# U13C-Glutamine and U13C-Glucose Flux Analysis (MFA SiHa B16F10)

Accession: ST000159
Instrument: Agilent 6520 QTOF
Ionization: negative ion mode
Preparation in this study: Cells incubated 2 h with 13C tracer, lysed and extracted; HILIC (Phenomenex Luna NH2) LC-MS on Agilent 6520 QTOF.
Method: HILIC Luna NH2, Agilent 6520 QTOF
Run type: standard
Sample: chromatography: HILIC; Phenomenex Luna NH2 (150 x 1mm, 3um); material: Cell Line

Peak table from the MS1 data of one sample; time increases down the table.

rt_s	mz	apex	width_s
971	792.137	1.2e3	26
971	197.957	1.1e3	21
971	404.233	9.4e2	16
972	888.121	8.3e2	26
972	391.748	7.9e2	17
973	822.105	1.7e3	18
973	680.107	9.4e2	21
974	720.104	1.4e3	19
974	788.159	1.1e3	23
974	556.050	1.0e3	9
974	682.124	9.6e2	25
974	163.024	8.3e2	18
975	255.232	1.7e3	133
975	367.087	1.5e3	22
975	702.072	1.3e3	22
975	393.944	1.2e3	18
975	223.045	1.1e3	6
975	746.114	9.4e2	14
975	287.051	8.0e2	15
976	447.997	1.3e3	12
976	385.965	1.2e3	14
976	481.012	1.1e3	16
976	405.159	1.0e3	18
976	459.307	9.2e2	24
976	390.962	8.3e2	12
977	708.080	1.9e3	19
977	714.119	1.1e3	19
977	862.129	9.1e2	20
977	427.069	8.5e2	5
978	387.969	1.7e3	10
978	403.027	1.4e3	12
978	370.024	1.4e3	13
978	129.018	1.1e3	13
978	232.980	8.6e2	10
978	700.118	8.0e2	11
978	466.947	7.9e2	8
979	437.033	1.9e3	13
979	103.003	1.4e3	11
979	332.990	1.1e3	11
979	192.990	1.0e3	14
979	408.009	9.2e2	18
980	78.959	1.8e3	28
980	916.116	1.5e3	17
980	309.993	1.4e3	17
980	530.062	1.2e3	18
980	1037.150	9.0e2	17
981	1066.161	1.5e3	19
981	429.020	1.5e3	14
981	401.026	1.1e3	9
981	495.169	8.1e2	14
982	482.973	1.4e3	19
982	904.098	1.3e3	16
982	444.999	1.0e3	7
982	176.930	9.5e2	12
982	768.089	9.4e2	26
982	393.054	8.8e2	7
983	482.979	1.6e3	12
983	976.138	1.3e3	16
983	231.018	1.2e3	6
983	1096.169	1.2e3	17
984	946.126	2.0e3	16
984	1074.186	1.1e3	14
984	253.913	1.0e3	17
985	572.064	1.1e3	19
985	349.014	1.1e3	14
985	512.991	1.1e3	5
985	332.986	9.5e2	12
985	954.156	9.5e2	12
985	254.961	8.5e2	19
985	369.001	8.2e2	8
985	556.048	7.8e2	11
986	511.022	2.1e3	13
986	330.893	1.5e3	15
986	271.020	1.4e3	6
986	193.048	8.9e2	8
986	332.557	8.4e2	23
988	408.981	2.0e3	13
988	357.991	1.3e3	16
988	274.894	1.0e3	12
989	387.990	1.7e3	7
989	254.912	1.3e3	12
989	601.052	1.1e3	17
989	223.042	9.5e2	6
989	254.955	8.5e2	7
990	168.989	1.5e3	21
990	512.983	1.1e3	8
990	334.865	1.0e3	10
990	192.071	9.7e2	7
991	150.933	1.7e3	191
991	156.943	1.3e3	21
991	374.993	1.2e3	21
991	280.998	9.6e2	10
991	426.888	8.2e2	17
991	260.915	7.7e2	8
992	281.004	1.1e3	12
992	410.966	9.5e2	33
992	235.180	8.4e2	23
993	271.095	1.1e3	40
993	406.977	8.6e2	19
993	572.054	8.4e2	9
993	563.017	8.0e2	10
993	211.075	7.9e2	18
993	519.330	7.9e2	33
993	307.995	7.6e2	12
994	161.007	1.6e3	20
994	235.990	1.5e3	21
994	156.946	1.2e3	6
994	338.000	1.0e3	24
994	220.981	9.8e2	25
994	662.096	7.9e2	17
995	190.972	1.7e3	20
995	176.928	9.2e2	10
996	422.963	1.9e3	23
996	365.930	1.0e3	16
996	489.288	8.8e2	10
996	440.973	8.2e2	16
996	227.201	8.0e2	40
996	282.965	7.9e2	16
996	265.014	7.7e2	8
997	452.973	2.0e3	22
997	440.968	8.6e2	17
997	367.929	8.5e2	17
997	500.935	7.8e2	10
997	282.971	7.6e2	13
998	606.083	1.9e3	14
998	344.984	1.6e3	24
998	607.379	8.3e2	24
998	348.061	7.9e2	21
999	392.942	1.6e3	12
999	234.915	1.1e3	9
999	406.248	9.0e2	24
999	494.950	8.3e2	14
999	636.092	8.2e2	12
999	334.144	7.8e2	25
1000	522.956	1.9e3	16
1000	330.984	1.2e3	20
1000	416.974	1.2e3	21
1000	570.929	1.1e3	16
1000	267.030	9.2e2	18
1001	474.941	1.2e3	20
1001	387.832	9.5e2	13
1001	389.832	7.8e2	13
1002	156.943	1.6e3	7
1002	265.008	1.1e3	7
1002	261.126	9.5e2	22
1002	384.832	8.4e2	12
1003	415.974	1.5e3	15
1003	238.868	1.1e3	9
1003	392.832	8.3e2	6
1003	997.007	8.0e2	15
1003	356.883	7.6e2	12
1004	415.979	1.6e3	15
1004	510.967	1.0e3	15
1004	314.861	8.6e2	7
1005	390.830	1.4e3	14
1005	271.098	1.2e3	122
1005	434.859	1.2e3	14
1005	579.996	1.2e3	14
1005	456.830	1.0e3	10
1005	406.019	1.0e3	11
1005	211.079	7.7e2	16
1006	503.008	8.5e2	14
1006	347.209	8.0e2	11
1006	431.857	7.9e2	16
1007	318.855	1.7e3	16
1007	214.912	8.4e2	7
1008	238.871	1.8e3	15
1008	176.925	1.4e3	8
1008	285.098	1.3e3	65
1008	514.946	1.2e3	25
1008	236.871	1.1e3	23
1009	234.871	1.5e3	16
1009	162.893	1.2e3	19
1009	242.873	1.2e3	14
1009	304.169	9.1e2	89
1009	356.983	8.6e2	13
1009	156.894	8.6e2	13
1009	493.948	7.9e2	9
1010	432.263	1.6e3	102
1010	601.321	1.4e3	22
1010	316.847	1.3e3	16
1010	257.922	1.2e3	22
1010	315.851	1.1e3	17
1010	390.251	1.1e3	43
1010	239.871	9.6e2	21
1010	428.857	9.4e2	7
1010	317.850	8.0e2	14
1011	352.862	1.6e3	16
1012	237.871	1.4e3	19
1012	316.851	1.2e3	19
1012	192.069	1.2e3	62
1012	463.276	8.8e2	53
1012	253.020	8.7e2	16
1012	364.889	8.3e2	23
1013	210.930	1.7e3	22
1013	275.108	1.2e3	7
1013	266.152	1.1e3	40
1013	587.307	1.0e3	22
1013	208.071	1.0e3	41
1013	214.914	9.4e2	5
1015	416.269	1.8e3	80
1015	293.890	1.6e3	30
1015	211.074	9.5e2	5
1015	358.881	8.8e2	26
1015	138.938	8.0e2	25
1015	146.029	7.7e2	37
1017	473.845	1.3e3	28
1017	318.149	8.8e2	21
1018	233.924	1.9e3	29
1018	440.871	1.3e3	47
1018	257.926	1.1e3	27
1018	347.213	7.9e2	11
1019	370.868	1.5e3	31
1019	233.045	1.3e3	48
1019	98.952	1.2e3	37
1019	177.034	1.1e3	21
1019	270.963	1.1e3	9
1019	448.270	9.9e2	55
1019	214.918	9.3e2	4
1019	186.972	8.3e2	59
1020	461.289	1.4e3	91
1020	247.053	9.0e2	21
1020	356.991	8.8e2	9
1021	414.875	1.5e3	32
1021	134.971	1.3e3	48
1021	361.189	1.1e3	32
1021	318.146	8.9e2	12
1021	235.992	8.8e2	10
1022	306.075	1.4e3	31
1022	435.279	9.3e2	42
1022	489.294	8.5e2	26
1022	958.971	8.3e2	96
1023	456.828	1.9e3	30
1023	412.824	1.2e3	33
1024	343.072	1.7e3	15
1024	314.965	1.4e3	15
1024	578.816	9.3e2	31
1024	434.285	8.0e2	12
1024	552.814	7.9e2	16
1025	405.158	1.1e3	48
1025	518.849	1.1e3	34
1025	235.181	8.2e2	44
1025	477.290	7.6e2	31
1026	517.047	9.8e2	10
1027	337.898	2.0e3	39
1027	235.179	1.1e3	30
1027	118.954	9.8e2	9
1027	235.914	9.1e2	16
1027	259.920	8.1e2	40
1027	489.287	8.1e2	14
1028	476.838	1.6e3	29
1028	459.305	1.2e3	33
1028	408.880	1.0e3	14
1028	432.824	1.0e3	9
1028	416.865	9.8e2	11
1028	253.020	9.2e2	17
1029	291.030	1.1e3	14
1031	78.960	1.2e3	15
1032	176.980	1.6e3	36
1032	261.125	8.5e2	26
1032	416.869	8.3e2	21
1033	276.884	8.4e2	8
1034	397.861	1.0e3	7
1034	334.869	7.7e2	10
1035	391.569	9.6e2	17
1035	198.910	9.0e2	6
1035	217.101	7.9e2	55
1036	291.033	9.1e2	6
1036	361.191	8.3e2	31
1037	236.954	1.2e3	16
1038	454.834	1.1e3	35
1039	160.894	9.3e2	16
1040	114.934	1.9e3	27
1040	316.887	1.1e3	13
1040	378.855	7.7e2	16
1041	296.830	1.5e3	13
1041	348.862	8.7e2	11
1042	197.905	1.8e3	37
1042	394.866	1.7e3	32
1042	117.026	1.1e3	22
1042	136.891	8.1e2	16
1043	275.881	1.5e3	38
1044	292.835	1.1e3	10
1044	236.948	1.0e3	15
1044	199.851	9.9e2	15
1045	217.852	2.0e3	14
1045	372.810	1.6e3	12
1045	276.821	1.1e3	13
1045	261.127	9.6e2	29
1045	404.236	7.8e2	12
1046	295.830	1.9e3	13
1046	134.894	1.8e3	17
1046	501.971	1.5e3	14
1046	138.916	1.4e3	14
1046	316.891	9.5e2	15
1046	325.004	9.4e2	28
1047	214.860	1.2e3	11
1047	210.998	1.0e3	21
1047	435.276	9.4e2	13
1047	332.852	8.6e2	24
1048	174.901	2.1e3	32
1048	377.855	9.7e2	14
1049	400.005	1.6e3	21
1049	196.032	8.5e2	22
1050	460.017	1.2e3	12
1050	282.085	8.6e2	11
1050	319.044	7.7e2	21
1050	348.866	7.7e2	22
1051	218.854	7.8e2	16
1052	466.025	1.8e3	21
1052	150.042	1.6e3	19
1052	769.070	9.3e2	14
1052	442.027	8.3e2	26
1053	489.291	8.0e2	24
1054	422.016	1.1e3	17
1054	463.273	1.0e3	7
1054	211.078	8.6e2	43
1055	544.001	1.4e3	24
1055	691.974	1.1e3	45
1055	448.264	1.0e3	12
1055	193.911	8.3e2	24
1055	283.266	7.7e2	11
1056	376.857	2.0e3	21
1056	434.291	9.8e2	36
1057	254.957	8.7e2	23
1058	441.029	1.9e3	22
1058	422.011	1.3e3	20
1058	363.203	1.0e3	4
1058	318.148	8.6e2	64
1059	193.057	1.2e3	6
1059	595.983	1.2e3	22
1059	198.952	8.4e2	20
1060	294.884	1.1e3	7
1060	171.138	7.7e2	47
1060	254.890	7.6e2	12
1060	581.362	7.6e2	23
1061	578.811	8.5e2	9
1061	235.112	8.0e2	35
1062	257.924	1.2e3	33
1062	198.955	8.9e2	7
1062	192.066	8.2e2	11
1063	463.276	8.2e2	15
1063	476.307	7.7e2	16
1063	201.025	7.6e2	13
1064	338.895	2.1e3	22
1064	235.179	9.6e2	12
1064	607.383	8.9e2	76
1065	475.303	1.3e3	134
1065	285.100	1.1e3	13
1065	353.857	9.9e2	33
1065	208.069	9.4e2	53
1065	253.022	9.2e2	6
1065	380.903	8.2e2	26
1065	186.976	8.0e2	11
1065	160.895	7.9e2	9
1065	347.213	7.7e2	25
1066	156.946	2.0e3	51
1066	395.868	1.7e3	25
1066	193.053	1.3e3	6
1066	404.233	1.1e3	23
1066	192.070	9.9e2	15
1066	540.053	8.0e2	12
1067	312.895	1.7e3	20
1067	430.836	1.0e3	21
1067	535.806	8.5e2	14
1067	318.885	7.6e2	19
1068	337.897	2.0e3	24
1068	456.833	1.6e3	12
1068	518.849	1.3e3	25
1068	412.826	1.3e3	16
1068	146.027	8.3e2	105
1069	414.873	1.6e3	18
1069	370.869	1.4e3	18
1069	473.846	1.2e3	14
1069	436.969	1.2e3	16
1069	459.308	1.1e3	85
1069	286.911	1.0e3	10
1069	384.967	9.3e2	15
1069	457.832	9.0e2	14
1070	440.873	1.3e3	26
1070	252.924	1.1e3	20
1070	208.933	1.0e3	13
1070	361.188	9.5e2	49
1070	143.107	8.7e2	23
1070	406.247	8.6e2	98
1070	414.969	8.1e2	9
1070	306.078	7.9e2	14
1072	233.046	1.1e3	46
1072	578.815	1.0e3	22
1072	259.919	9.7e2	21
1072	534.942	9.3e2	14
1072	264.008	7.8e2	8
1073	198.954	1.1e3	32
1073	489.300	9.7e2	16
1073	516.934	8.3e2	10
1074	438.958	1.7e3	11
1074	233.042	1.1e3	16
1074	638.071	9.9e2	11
1074	253.020	9.1e2	22
1074	394.955	8.4e2	8
